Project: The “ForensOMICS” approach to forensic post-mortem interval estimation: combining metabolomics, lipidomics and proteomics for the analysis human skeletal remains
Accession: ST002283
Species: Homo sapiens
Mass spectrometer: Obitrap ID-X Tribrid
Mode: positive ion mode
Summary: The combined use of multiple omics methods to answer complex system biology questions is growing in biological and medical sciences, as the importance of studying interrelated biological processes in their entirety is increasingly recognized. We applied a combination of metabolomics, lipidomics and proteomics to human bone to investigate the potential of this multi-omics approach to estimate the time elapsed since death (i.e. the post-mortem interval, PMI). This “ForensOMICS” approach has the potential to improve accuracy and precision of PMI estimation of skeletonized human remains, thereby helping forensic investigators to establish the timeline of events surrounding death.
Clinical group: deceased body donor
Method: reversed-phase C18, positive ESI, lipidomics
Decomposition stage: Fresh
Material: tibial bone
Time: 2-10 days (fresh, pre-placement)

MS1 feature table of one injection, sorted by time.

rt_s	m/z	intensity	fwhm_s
588	815.6749	2.3e6	8
588	918.7748	1.8e6	14
588	899.7692	1.8e6	18
588	641.7772	6.7e5	6
588	888.6126	6.1e5	7
588	627.4364	5.8e5	7
589	874.7522	1.4e6	17
589	524.7090	1.1e6	11
589	703.5646	8.8e5	4
589	989.7864	7.8e5	13
589	705.5029	7.4e5	11
589	884.7825	6.6e5	4
589	994.8234	6.4e5	2
589	911.8072	6.0e5	7
590	567.0272	7.9e5	9
590	931.6352	5.9e5	6
590	786.6963	6.3e5	2
591	817.7149	2.7e6	5
591	987.7825	2.6e6	13
591	904.6932	2.4e6	17
591	940.7753	2.1e6	17
591	684.6130	1.9e6	4
591	369.3523	1.5e6	10
591	1036.8731	1.4e6	12
591	1013.7984	1.2e6	12
591	965.7815	1.2e6	13
591	813.6976	1.1e6	8
591	916.7585	1.1e6	10
591	863.6723	9.2e5	12
591	663.5706	8.9e5	5
591	942.7376	8.3e5	11
591	557.4441	7.1e5	23
591	523.3361	6.1e5	6
592	567.3615	6.8e5	8
592	483.8786	7.1e5	32
592	823.7205	7.0e5	10
593	842.6936	2.2e6	23
593	1037.8770	1.2e6	10
593	920.7908	9.5e5	8
593	536.4033	5.8e5	11
593	849.7361	1.0e6	14
593	537.6765	8.4e5	24
593	612.7605	8.0e5	5
593	914.7448	6.8e5	3
593	907.2587	6.3e5	4
594	912.7650	2.8e6	14
594	954.7742	1.2e6	11
594	534.3874	8.5e5	31
594	552.6865	6.6e5	3
594	680.8062	6.6e5	7
594	881.1159	5.7e5	7
595	829.7170	1.9e6	19
595	884.7356	1.8e6	12
595	848.7324	1.8e6	21
595	821.7053	1.6e6	10
595	651.4557	9.8e5	45
595	847.7222	8.7e5	5
595	945.7679	8.6e5	5
595	842.0246	8.5e5	18
595	665.9208	7.8e5	10
595	776.5724	6.8e5	9
595	932.1358	6.7e5	14
595	637.1139	6.4e5	7
595	682.5976	2.7e6	10
595	663.4541	2.4e6	2
595	680.4775	2.0e6	3
595	644.5952	1.6e6	5
595	858.6829	1.2e6	5
595	638.9730	1.0e6	14
595	524.3745	8.5e5	19
595	624.9572	7.4e5	17
595	363.3107	6.8e5	15
595	439.3826	6.2e5	74
596	909.6224	1.1e6	19
596	985.8362	8.9e5	11
597	710.6267	7.5e5	16
597	665.7966	7.3e5	12
597	519.7114	7.0e5	5
597	683.6009	1.2e6	10
597	607.7636	9.4e5	18
597	506.3929	6.3e5	3
598	969.8441	1.3e6	18
598	469.3932	5.9e5	20
598	883.7750	1.8e6	15
598	941.8194	1.6e6	13
599	866.7730	1.0e6	13
599	999.8098	6.8e5	19
600	564.3589	7.3e5	21
600	768.6707	2.3e6	5
600	913.7432	2.0e6	18
600	822.7165	1.9e6	11
600	812.6958	1.2e6	5
600	840.7253	8.1e5	9
600	601.4701	7.4e5	12
600	538.0107	7.0e5	8
600	645.4977	5.9e5	13
601	892.7881	1.6e6	9
602	940.8156	2.4e6	11
602	802.6996	2.2e6	10
602	1021.8823	1.8e6	18
602	567.3614	6.3e5	4
603	931.6355	8.8e5	9
603	628.4990	5.7e5	25
603	782.6866	1.3e6	7
603	904.6802	8.2e5	11
603	703.5382	7.5e5	28
603	863.5364	6.5e5	15
603	705.0121	1.6e6	12
603	627.1016	9.3e5	4
603	844.7411	7.8e5	6
603	662.6448	6.9e5	7
603	716.5157	5.7e5	4
604	997.8035	2.5e6	16
604	867.7478	1.7e6	12
604	727.5267	5.7e5	7
605	1020.8786	2.6e6	18
605	734.6290	1.4e6	9
605	823.7203	1.1e6	12
605	936.7329	2.1e6	11
605	900.7697	7.2e5	16
605	695.4823	6.2e5	5
605	798.5006	6.1e5	4
606	696.5925	6.8e5	5
607	1022.8856	7.1e5	15
607	986.8361	6.5e5	21
607	866.7440	2.6e6	9
608	957.7914	1.1e6	21
608	552.3520	7.6e5	9
608	624.6288	7.3e5	4
608	903.1290	6.3e5	11
608	1012.1911	6.2e5	10
608	419.3163	6.0e5	21
608	637.1145	5.7e5	7
608	839.6723	1.4e6	13
608	627.4364	7.5e5	5
609	817.6912	2.4e6	12
609	954.8301	6.5e5	12
609	893.7635	2.7e6	10
609	998.8068	1.6e6	17
609	760.6449	6.7e5	7
610	865.6883	2.4e6	18
610	568.7348	1.2e6	13
610	824.6962	8.2e5	6
610	899.7683	7.1e5	12
610	568.4780	5.7e5	19
611	812.6965	1.0e6	5
612	919.7332	1.5e6	12
612	647.4592	9.0e5	13
612	666.1314	7.0e5	14
612	620.6330	1.0e6	3
612	779.0484	8.2e5	28
612	612.7610	7.1e5	6
612	994.7532	6.6e5	13
612	628.4632	6.1e5	43
612	968.6677	6.0e5	6
612	538.0111	5.8e5	11
613	918.7716	2.6e6	9
613	920.7894	2.2e6	12
613	618.6181	2.1e6	5
613	946.8063	1.4e6	14
613	658.6110	7.1e5	3
613	891.7029	2.4e6	15
613	583.4100	1.0e6	61
614	850.7479	2.3e6	10
614	980.2770	6.4e5	4
614	598.0857	9.3e5	17
614	696.6134	8.4e5	9
614	612.4267	6.6e5	23
614	584.4366	6.2e5	37
614	510.0336	5.7e5	6
615	581.7026	6.0e5	17
616	593.0881	1.2e6	3
616	884.7789	1.4e6	12
616	926.7981	1.0e6	13
616	888.6119	8.5e5	8
616	966.7917	7.8e5	9
616	519.7113	7.6e5	7
616	612.5039	7.4e5	14
616	651.7901	6.8e5	9
617	624.9570	7.3e5	12
617	941.7943	1.9e6	16
617	859.6987	1.5e6	8
617	980.8479	7.3e5	12
617	722.6291	1.0e6	8
617	953.8191	7.3e5	14
617	824.6965	6.5e5	8
618	848.7334	1.8e6	12
618	1011.8622	7.7e5	13
618	990.1777	7.3e5	4
618	939.8394	5.9e5	4
619	552.6857	7.1e5	8
619	917.7184	6.9e5	15
620	911.8062	2.3e6	16
620	902.7797	2.1e6	12
620	642.1118	6.9e5	7
621	685.5655	6.2e5	13
621	668.9833	7.9e5	4
622	819.5102	1.5e6	5
622	938.8294	1.4e6	12
622	892.7076	1.4e6	7
